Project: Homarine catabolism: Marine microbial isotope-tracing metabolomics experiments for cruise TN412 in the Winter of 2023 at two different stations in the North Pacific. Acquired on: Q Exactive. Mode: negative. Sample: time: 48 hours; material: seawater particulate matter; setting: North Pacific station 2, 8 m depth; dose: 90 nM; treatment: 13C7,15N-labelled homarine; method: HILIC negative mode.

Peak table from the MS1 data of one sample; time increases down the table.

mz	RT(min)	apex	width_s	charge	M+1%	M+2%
71.013	0.08	4.6e5	4	-	-	-
100.039	0.08	4.2e5	3	-	-	-
112.039	0.08	3.7e5	5	-	-	-
117.018	0.08	3.3e5	5	-	-	-
84.990	0.08	2.6e5	8	-	-	-
85.999	0.08	2.5e5	4	-	-	-
94.993	0.08	1.5e5	4	-	-	-
101.981	0.08	1.2e5	5	-	-	-
87.044	0.09	3.8e5	150	-	-	-
81.990	0.13	3.2e5	5	-	-	-
719.096	0.14	4.8e5	8	-	-	-
621.815	0.14	4.8e5	8	-	-	-
537.833	0.14	3.8e5	6	-	-	-
825.227	0.14	3.7e5	9	-	-	-
873.378	0.14	3.5e5	10	-	-	-
420.865	0.14	3.4e5	9	-	-	-
732.428	0.14	3.3e5	7	-	-	-
442.865	0.14	3.0e5	27	-	-	-
674.797	0.14	2.9e5	7	-	-	-
789.739	0.14	2.7e5	4	-	-	-
568.833	0.14	2.5e5	5	-	-	-
739.429	0.14	2.1e5	6	3	198	-
548.828	0.14	2.1e5	4	-	-	-
822.754	0.14	1.4e5	8	-	-	-
739.260	0.16	4.9e5	9	2	84	-
643.798	0.16	4.8e5	14	-	-	-
661.450	0.16	4.6e5	8	-	-	-
767.749	0.16	4.2e5	6	-	-	-
749.761	0.16	4.1e5	11	-	-	-
683.774	0.16	4.1e5	11	-	-	-
389.878	0.16	3.9e5	7	-	-	-
860.047	0.16	3.6e5	10	-	-	-
792.242	0.16	3.6e5	12	2	98	-
780.759	0.16	3.0e5	6	-	-	-
845.224	0.16	3.0e5	7	-	-	-
716.789	0.16	2.7e5	9	-	-	-
838.391	0.16	2.7e5	4	-	-	-
878.209	0.16	2.6e5	5	-	-	-
727.780	0.16	2.2e5	8	-	-	-
855.726	0.16	1.8e5	8	-	-	-
724.774	0.16	1.8e5	12	-	-	-
768.084	0.16	1.6e5	10	-	-	-
454.853	0.16	1.6e5	10	-	-	-
256.236	0.16	1.5e5	22	-	-	-
833.744	0.16	1.3e5	9	-	-	-
738.112	0.16	1.3e5	7	-	-	-
754.417	0.17	3.7e5	9	-	-	-
655.289	0.17	3.0e5	6	2	92	-
758.752	0.17	2.9e5	10	-	-	-
704.108	0.17	2.1e5	6	-	-	-
663.807	0.17	1.9e5	14	-	-	-
825.060	0.17	1.8e5	8	3	96	-
644.298	0.17	1.7e5	6	-	-	-
860.381	0.17	1.6e5	6	-	-	-
697.441	0.17	1.4e5	6	-	-	-
610.824	0.19	1.1e5	6	-	-	-
561.318	0.19	9.7e4	10	-	-	-
378.886	0.21	3.8e5	14	-	-	-
356.905	0.21	2.6e5	13	-	-	-
117.018	0.21	1.2e5	17	-	-	-
123.814	0.21	8.1e4	6	-	-	-
131.035	0.22	4.9e5	5	-	-	-
147.067	0.22	3.7e5	14	-	-	-
157.051	0.22	3.6e5	7	-	-	-
186.078	0.22	2.6e5	12	-	-	-
146.071	0.22	2.4e5	10	-	-	-
172.062	0.22	2.0e5	7	-	-	-
173.083	0.22	1.7e5	13	-	-	-
124.001	0.22	1.7e5	31	-	-	-
134.071	0.22	1.5e5	12	-	-	-
135.055	0.22	1.3e5	11	-	-	-
226.054	0.22	1.3e5	12	-	-	-
119.060	0.22	1.2e5	16	-	-	-
107.037	0.22	1.2e5	12	-	-	-
838.057	0.23	4.3e5	12	-	-	-
717.446	0.23	1.5e5	12	-	-	-
336.328	0.23	1.0e5	8	-	-	-
431.869	0.25	1.2e5	7	-	-	-
149.046	0.26	1.1e5	10	-	-	-
249.977	0.28	4.1e5	612	-	-	-
61.017	0.28	2.5e5	8	-	-	-
61.017	0.29	4.8e5	4	-	-	-
93.008	0.31	1.8e5	10	-	-	-
116.024	0.31	1.7e5	12	-	-	-
99.019	0.31	1.0e5	16	-	-	-
130.040	0.32	4.1e5	8	-	-	-
207.953	0.32	6.3e4	7	-	-	-
125.035	0.34	1.1e5	7	-	-	-
190.073	0.34	1.1e5	5	-	-	-
82.974	0.34	6.6e4	19	-	-	-
94.029	0.36	1.2e5	13	-	-	-
838.391	0.36	1.1e5	7	-	-	-
184.062	0.36	5.6e4	7	-	-	-
159.067	0.37	2.4e5	7	-	-	-
860.047	0.37	1.6e5	14	-	-	-
160.051	0.37	6.9e4	5	-	-	-
123.017	0.37	6.7e4	6	-	-	-
772.748	0.39	1.0e5	13	-	-	-
114.019	0.39	9.1e4	8	-	-	-
336.328	0.40	1.0e5	50	-	-	-
